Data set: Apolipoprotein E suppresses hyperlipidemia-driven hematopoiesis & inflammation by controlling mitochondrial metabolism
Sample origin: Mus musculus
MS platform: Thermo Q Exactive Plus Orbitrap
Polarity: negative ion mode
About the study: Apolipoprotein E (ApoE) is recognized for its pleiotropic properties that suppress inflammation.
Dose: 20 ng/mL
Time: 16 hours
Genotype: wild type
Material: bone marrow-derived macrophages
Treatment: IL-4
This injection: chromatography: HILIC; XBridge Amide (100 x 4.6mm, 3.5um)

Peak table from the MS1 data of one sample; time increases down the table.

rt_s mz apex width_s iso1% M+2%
476 187.072 1.9e5 20 - -
476 389.077 1.8e5 8 - -
476 160.936 1.7e5 35 - -
476 128.010 1.7e5 53 - -
476 150.887 1.5e5 18 - -
476 110.025 1.3e5 45 - -
476 186.114 1.3e5 15 - -
476 127.884 1.3e5 27 - -
476 86.025 1.1e5 27 - -
476 220.971 1.1e5 22 - -
476 199.134 1.1e5 10 - -
476 112.999 1.0e5 33 - -
476 300.749 9.4e4 12 - -
476 138.020 8.0e4 37 - -
478 184.073 1.2e6 10 - -
478 89.002 1.1e6 7 - -
478 89.057 1.1e6 8 - -
478 194.906 8.3e5 22 - -
478 89.029 7.3e5 8 - -
478 243.968 5.7e5 8 - -
478 89.030 5.3e5 7 - -
478 117.056 5.0e5 46 - -
478 157.062 3.4e5 13 - -
478 89.198 3.0e5 8 - -
478 187.002 2.7e5 15 - -
478 247.014 2.3e5 8 - -
478 199.038 1.8e5 7 - -
478 156.931 1.3e5 12 - -
478 128.090 1.2e5 28 - -
478 239.129 8.2e4 50 - -
479 92.035 1.0e6 50 - -
479 131.072 4.3e5 48 - -
479 170.911 3.9e5 17 - -
479 162.023 2.4e5 10 - -
479 99.009 1.4e5 60 - -
479 87.045 1.3e5 15 - -
479 128.072 1.1e5 41 - -
481 150.023 1.1e6 8 - -
481 132.954 1.1e6 40 - -
481 142.051 8.3e5 58 - -
481 172.062 8.1e5 8 - -
481 257.819 6.7e5 27 - -
481 167.835 6.6e5 17 - -
481 105.019 6.5e5 20 - -
481 165.012 5.8e5 8 - -
481 165.014 5.5e5 8 - -
481 201.802 4.8e5 20 - -
481 194.956 3.0e5 20 - -
481 89.016 2.9e5 12 - -
481 165.240 2.7e5 7 - -
481 102.957 2.6e5 12 - -
481 165.100 2.3e5 8 - -
481 165.029 2.2e5 7 - -
481 165.077 1.9e5 8 - -
481 131.957 1.8e5 35 - -
481 202.988 1.7e5 12 - -
481 165.011 1.6e5 8 - -
481 77.040 1.5e5 7 - -
481 114.020 1.5e5 23 - -
481 140.986 1.5e5 22 - -
481 289.130 1.4e5 20 - -
481 130.059 1.3e5 50 - -
481 166.861 1.2e5 17 - -
481 187.010 1.0e5 8 - -
481 104.954 9.3e4 10 - -
483 127.001 9.3e5 17 - -
483 164.836 8.6e5 10 - -
483 98.025 3.2e5 38 - -
483 188.057 3.2e5 10 - -
483 178.979 3.1e5 13 - -
483 205.108 2.9e5 20 - -
483 193.816 2.9e5 18 - -
483 168.836 2.6e5 12 - -
483 118.931 2.6e5 10 - -
483 145.014 2.5e5 17 - -
483 237.055 2.5e5 7 - -
483 172.830 2.0e5 12 - -
483 217.053 1.9e5 8 - -
483 170.046 1.9e5 17 - -
483 127.040 1.8e5 23 - -
483 125.900 1.6e5 13 - -
483 196.038 1.6e5 7 - -
483 156.866 1.6e5 13 - -
483 184.832 1.4e5 17 - -
483 218.893 1.2e5 8 - -
483 182.046 1.2e5 7 - -
483 204.044 1.1e5 17 - -
483 260.093 1.1e5 20 - -
483 269.070 1.0e5 15 - -
483 261.892 6.9e4 17 - -
484 144.067 1.2e6 15 7 -
484 192.959 9.9e5 18 - -
484 256.060 9.0e5 15 10 36
484 176.981 5.7e5 17 - -
484 275.036 3.8e5 32 - -
484 184.021 3.3e5 13 - -
484 170.834 3.3e5 13 - -
484 174.840 2.9e5 10 - -
484 156.030 2.8e5 8 - -
484 172.843 2.7e5 10 - -
